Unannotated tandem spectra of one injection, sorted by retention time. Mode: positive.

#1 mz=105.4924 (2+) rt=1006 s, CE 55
strong (>30%): 99.537 91.482 90.531 64.928 63.929
medium (5-30%): 211.099 207.092 123.965 111.045 102.990 102.039 100.487 95.050 88.076 84.960 82.477 81.526 79.055 77.509 65.878 62.930 56.966

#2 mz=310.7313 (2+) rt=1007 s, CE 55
strong (>30%): 317.200 299.190 258.938 81.071 57.071 56.966
medium (5-30%): 340.217 322.205 286.933 281.180 181.903 179.903 179.086 149.012 109.102 95.086 84.960 83.086 71.086 69.071 67.055 55.055

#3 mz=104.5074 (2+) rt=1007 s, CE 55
strong (>30%): 62.930
medium (5-30%): 121.967 99.537 97.008 90.531 63.929
weak (<5%): 208.982 102.039 100.487 96.893 91.482 88.076 84.960 81.526 80.724 78.997 77.386 74.824 71.186 68.298 65.675 56.966

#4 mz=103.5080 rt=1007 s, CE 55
strong (>30%): 62.930
medium (5-30%): 97.008 73.084 63.916

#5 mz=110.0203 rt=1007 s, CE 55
strong (>30%): 105.004 100.025 86.993 68.953
medium (5-30%): 106.004 88.005 82.014 68.983
weak (<5%): 108.039 101.026 87.994 69.046 67.953 56.966

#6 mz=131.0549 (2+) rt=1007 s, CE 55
strong (>30%): 121.958 120.024 102.912 97.008 88.953 88.113 80.932 68.953
medium (5-30%): 205.936 148.969 122.019 120.033 107.943 107.476 103.912 100.025 98.942 78.998 77.596 71.418 63.929 60.958

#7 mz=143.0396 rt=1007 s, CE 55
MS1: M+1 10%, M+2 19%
strong (>30%): 84.960
medium (5-30%): 138.034 120.024 118.968 116.002 102.971 56.966
weak (<5%): 134.013 125.987 120.981 116.972 115.035 97.992 97.008 78.998 66.086 66.078 66.068 58.953

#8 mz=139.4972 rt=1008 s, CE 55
strong (>30%): 116.972 57.936
medium (5-30%): 134.997 116.986 116.002 98.976 98.962 56.966
weak (<5%): 74.097 70.943 65.984 54.929

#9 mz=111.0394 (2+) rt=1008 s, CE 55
strong (>30%): 207.944 197.434 146.795 144.948 133.833 124.634 107.181 105.537 105.004 102.630 102.022 100.025 96.531 92.654 88.005 86.993 71.542 71.352 68.549 61.036 55.000

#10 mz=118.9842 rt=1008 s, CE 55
strong (>30%): 59.074 58.066
medium (5-30%): 91.055 84.960 76.934
weak (<5%): 68.953 66.058 50.044

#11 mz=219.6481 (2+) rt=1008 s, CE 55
strong (>30%): 208.955 203.143 198.942 192.033 180.931 179.086 178.078 170.976 162.921 149.012 88.953 84.960 56.966
medium (5-30%): 210.044 204.655 203.948 178.902 167.023 152.965 102.971 81.071 57.071

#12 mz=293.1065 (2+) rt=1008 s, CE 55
strong (>30%): 203.070 179.086 178.078
medium (5-30%): 273.043 270.955 247.061 242.960 241.054 229.050 226.086 221.081 202.107 201.055 185.060 183.044 180.089 145.050 84.960 84.081 81.071 56.966
weak (<5%): 207.339

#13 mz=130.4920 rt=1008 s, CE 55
strong (>30%): 97.008 88.953
medium (5-30%): 121.958 120.033 120.024 106.964 102.912 98.942 88.113 80.932 78.998 68.953 60.987 60.959
weak (<5%): 125.961 107.943 102.014 63.929 61.086

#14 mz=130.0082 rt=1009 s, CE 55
strong (>30%): 97.008
medium (5-30%): 121.958 120.024 88.953 88.113 80.932 78.998 60.987
weak (<5%): 120.033 106.964 102.912 102.014 98.942 68.953 63.929 60.958

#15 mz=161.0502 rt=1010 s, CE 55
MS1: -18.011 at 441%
strong (>30%): 138.034
medium (5-30%): 161.050 136.055 120.024 97.008 84.960
weak (<5%): 118.045 78.998 78.931 56.966

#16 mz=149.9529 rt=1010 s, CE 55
strong (>30%): 105.963
medium (5-30%): 144.948 121.029 98.942 82.948 67.936 65.039
weak (<5%): 146.990 128.019 126.937 121.040 111.045 105.004 100.025 93.034 64.937 63.929

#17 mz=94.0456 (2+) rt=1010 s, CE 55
strong (>30%): 150.966 148.969 132.956 130.958 121.958 92.000 91.002 71.030
medium (5-30%): 174.188 171.985 123.955 102.510 82.929 82.538 80.932 80.035 71.457 71.300 65.761 63.327 61.569 60.949

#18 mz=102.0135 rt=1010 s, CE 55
strong (>30%): 97.008 78.998
medium (5-30%): 60.987
weak (<5%): 65.995 65.944 65.915 56.966

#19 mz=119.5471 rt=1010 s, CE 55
strong (>30%): 97.008 91.055 78.998 71.012 68.953
medium (5-30%): 116.100 106.014 103.958 91.977 74.056 71.058 56.909

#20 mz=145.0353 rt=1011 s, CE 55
strong (>30%): 121.967 84.960 62.930
medium (5-30%): 140.030 122.020 116.002 103.956 102.971 97.008 56.966
weak (<5%): 145.035 134.012 132.162 125.987 97.992 78.998 60.903

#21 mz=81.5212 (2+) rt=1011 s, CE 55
strong (>30%): 56.966
medium (5-30%): 76.516 67.511 58.505
weak (<5%): 88.024 79.019 71.030

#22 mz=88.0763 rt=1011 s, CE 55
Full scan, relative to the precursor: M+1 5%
strong (>30%): 88.076
weak (<5%): 70.066 67.453

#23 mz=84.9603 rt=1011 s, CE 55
strong (>30%): 84.960 56.966
medium (5-30%): 71.953

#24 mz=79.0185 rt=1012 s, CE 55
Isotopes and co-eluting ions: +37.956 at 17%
strong (>30%): 76.516 56.966
medium (5-30%): 77.404 74.367 74.332 68.550 68.541 68.506 68.497 68.407 67.511 66.436 65.880 60.045

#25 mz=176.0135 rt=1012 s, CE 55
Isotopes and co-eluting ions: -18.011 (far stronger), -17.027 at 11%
strong (>30%): 152.965 138.034 134.954 125.954 97.008 84.928
medium (5-30%): 170.975 166.980 166.029 151.967 148.019 143.964 125.003 124.956 120.024 111.938 106.992 102.938 83.930 78.998 67.925
weak (<5%): 148.055

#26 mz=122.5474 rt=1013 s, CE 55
strong (>30%): 98.942 80.932
medium (5-30%): 118.035 100.025
weak (<5%): 101.889 95.050 82.014 63.929

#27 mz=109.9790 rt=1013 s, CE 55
strong (>30%): 68.953
medium (5-30%): 105.004 100.025 86.993 68.983
weak (<5%): 106.977 67.953

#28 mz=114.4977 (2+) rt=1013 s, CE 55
strong (>30%): 90.948 72.938
medium (5-30%): 207.717 131.975 97.008
weak (<5%): 223.237 151.236 116.332 108.959 99.861 96.081 92.836 78.998 77.733 77.563 74.526 74.318 71.486 71.448 71.430 66.829 63.772

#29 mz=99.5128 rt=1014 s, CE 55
strong (>30%): 69.034 58.030
medium (5-30%): 82.066 81.035 65.903

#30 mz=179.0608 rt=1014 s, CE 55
strong (>30%): 179.061 174.985
medium (5-30%): 166.971 156.987 156.975 152.981 151.908 150.907 138.984 84.960
weak (<5%): 177.071 166.895 165.894 161.987 143.976 138.034 130.986 56.966

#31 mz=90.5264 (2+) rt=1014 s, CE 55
strong (>30%): 137.854 122.683 113.964 107.051 85.052 81.017 77.585 76.836 68.953 68.469 65.841 65.811 64.249 56.966 51.882 51.160

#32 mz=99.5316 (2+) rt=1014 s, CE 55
strong (>30%): 69.034 58.030
medium (5-30%): 142.788 139.770 84.198 82.066 79.880 77.649 77.473 76.474 74.660 74.486 74.283 73.311 72.728 71.476 71.375 68.482 66.048 65.978 65.972 51.759

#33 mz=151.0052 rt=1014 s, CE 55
strong (>30%): 68.953
medium (5-30%): 128.020 127.989 118.984 118.035 107.960 106.977 105.963 105.004 100.025 86.993 68.983 67.952
weak (<5%): 146.030 123.041 123.014 115.982 109.979 97.972 82.014 67.936

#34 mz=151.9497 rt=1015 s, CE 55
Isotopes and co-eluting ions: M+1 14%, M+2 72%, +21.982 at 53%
strong (>30%): 68.953
medium (5-30%): 128.020 127.989 118.984 118.035 107.960 105.004 100.025 86.993 82.014
weak (<5%): 146.030 129.020 123.041 123.014 120.024 110.009 109.979 106.004 101.026 84.945 68.983

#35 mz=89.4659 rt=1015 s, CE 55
strong (>30%): 68.953
medium (5-30%): 87.005 72.938 67.952 60.958 56.966
weak (<5%): 77.999 74.998 72.045 55.935

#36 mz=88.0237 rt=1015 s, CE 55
strong (>30%): 70.066 67.953 66.953 60.959

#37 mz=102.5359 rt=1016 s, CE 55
strong (>30%): 97.008 78.998
medium (5-30%): 60.987

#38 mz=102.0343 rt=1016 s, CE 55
strong (>30%): 97.008 78.998
medium (5-30%): 60.987

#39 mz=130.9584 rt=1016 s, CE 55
strong (>30%): 97.008
medium (5-30%): 122.020 120.024 80.932 78.998 68.953 60.987
weak (<5%): 125.003 121.958 99.004 88.113 71.930

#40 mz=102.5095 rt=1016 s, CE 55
strong (>30%): 97.008 78.998
medium (5-30%): 60.987

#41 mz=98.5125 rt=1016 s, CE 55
strong (>30%): 56.966
medium (5-30%): 68.953
weak (<5%): 72.938 66.043 57.936 56.943

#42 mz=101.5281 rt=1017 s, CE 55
strong (>30%): 97.008 78.998
medium (5-30%): 60.987

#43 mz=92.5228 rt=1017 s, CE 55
strong (>30%): 91.002 80.932 52.019
medium (5-30%): 89.002 82.929 81.997 62.930 60.958
weak (<5%): 71.881 60.982 56.966

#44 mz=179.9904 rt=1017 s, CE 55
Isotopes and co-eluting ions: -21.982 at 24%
strong (>30%): 178.078 174.985
medium (5-30%): 156.975 153.070 151.908
weak (<5%): 156.987 152.907 152.062 138.034

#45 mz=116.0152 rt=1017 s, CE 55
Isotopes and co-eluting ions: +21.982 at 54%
strong (>30%): 97.008 74.938
medium (5-30%): 92.949 78.998 70.066
weak (<5%): 111.024 60.987 57.936

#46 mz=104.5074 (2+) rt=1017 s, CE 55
strong (>30%): 97.008 78.998 62.930
medium (5-30%): 122.020 121.967 120.024 99.004 63.929 60.987
weak (<5%): 207.238 169.686 132.108 99.012 91.482 90.531 88.487 74.321 68.424 58.413 56.249

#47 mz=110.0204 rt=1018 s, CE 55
strong (>30%): 68.953
medium (5-30%): 105.004 100.025 86.993 67.953
weak (<5%): 68.983 67.936

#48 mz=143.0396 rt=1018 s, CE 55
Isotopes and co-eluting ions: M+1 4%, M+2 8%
strong (>30%): 138.034 120.024 97.008
medium (5-30%): 115.151 102.013 84.960 78.998 66.000 65.973 65.934 65.932 61.007 60.987 55.947 53.047

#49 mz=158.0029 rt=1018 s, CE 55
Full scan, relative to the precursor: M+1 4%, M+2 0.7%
strong (>30%): 125.003 106.992 97.008 78.998
medium (5-30%): 130.008 120.024
weak (<5%): 148.019 60.987

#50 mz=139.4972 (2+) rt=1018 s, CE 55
strong (>30%): 174.985 116.972
medium (5-30%): 184.937 124.138 111.299 98.898 85.103 79.195 77.808 68.897 66.258 66.219 66.163 61.361 61.351 61.335 60.906 59.100 57.936 56.928 55.946

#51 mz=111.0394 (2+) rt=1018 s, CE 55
strong (>30%): 105.004 96.531 68.953
medium (5-30%): 208.261 208.251 207.892 153.519 152.006 123.626 117.159 93.705 77.911 74.641 71.677 71.636 68.839 68.789 68.258 60.688 58.274 57.709 53.072

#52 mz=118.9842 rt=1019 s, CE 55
strong (>30%): 97.008 59.074 58.066
medium (5-30%): 107.129 101.993 91.055 78.998 76.934 68.953 66.068 66.044 66.036 66.033 65.989

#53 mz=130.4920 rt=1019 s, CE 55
strong (>30%): 97.008 78.998
medium (5-30%): 120.024 60.987
weak (<5%): 102.014

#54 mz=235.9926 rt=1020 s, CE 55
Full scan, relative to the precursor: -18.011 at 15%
strong (>30%): 192.003 148.013
medium (5-30%): 235.993 212.948 210.014 194.966 180.003 166.971 164.008 84.960
weak (<5%): 230.958 207.998 192.987 184.970 174.985 174.969 168.974 156.987 156.958 150.976 102.971 97.008

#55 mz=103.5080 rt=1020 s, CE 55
strong (>30%): 97.008 78.998
medium (5-30%): 62.930 60.987
weak (<5%): 99.004 75.873 71.075

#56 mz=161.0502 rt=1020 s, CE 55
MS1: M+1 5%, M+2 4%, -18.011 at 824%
strong (>30%): 138.034
medium (5-30%): 161.050 120.024 97.008
weak (<5%): 136.055 78.998

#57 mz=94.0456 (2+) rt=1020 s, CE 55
strong (>30%): 150.966 148.969 130.958 121.958 91.002
medium (5-30%): 171.985 139.969 133.957 132.955 123.955 107.943 102.509 101.005 100.487 92.000 81.997 80.932 71.030
weak (<5%): 102.102 100.007 79.093 71.516

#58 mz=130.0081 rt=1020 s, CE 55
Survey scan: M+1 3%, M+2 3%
strong (>30%): 97.008 78.998
medium (5-30%): 120.024 60.987
weak (<5%): 106.992 102.013

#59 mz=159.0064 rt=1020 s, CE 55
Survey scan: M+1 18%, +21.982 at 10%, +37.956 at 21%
strong (>30%): 125.003 106.992 97.008
medium (5-30%): 148.018 130.008 120.024 78.998
weak (<5%): 102.013 60.987

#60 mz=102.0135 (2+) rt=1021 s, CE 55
strong (>30%): 97.008 78.998
medium (5-30%): 120.024 60.987
weak (<5%): 102.014

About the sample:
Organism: Bacteroides thetaiotaomicron
MS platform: Thermo Q-Exactive HF
Study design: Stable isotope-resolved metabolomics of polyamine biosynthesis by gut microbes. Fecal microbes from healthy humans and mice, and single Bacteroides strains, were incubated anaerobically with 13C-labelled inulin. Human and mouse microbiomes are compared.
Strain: ATCC 29148
Material: microbial cells
Treatment: 13C-labelled inulin tracer
Method: Fmoc-derivatization-LC-HRMS
Time: 24 h
Title: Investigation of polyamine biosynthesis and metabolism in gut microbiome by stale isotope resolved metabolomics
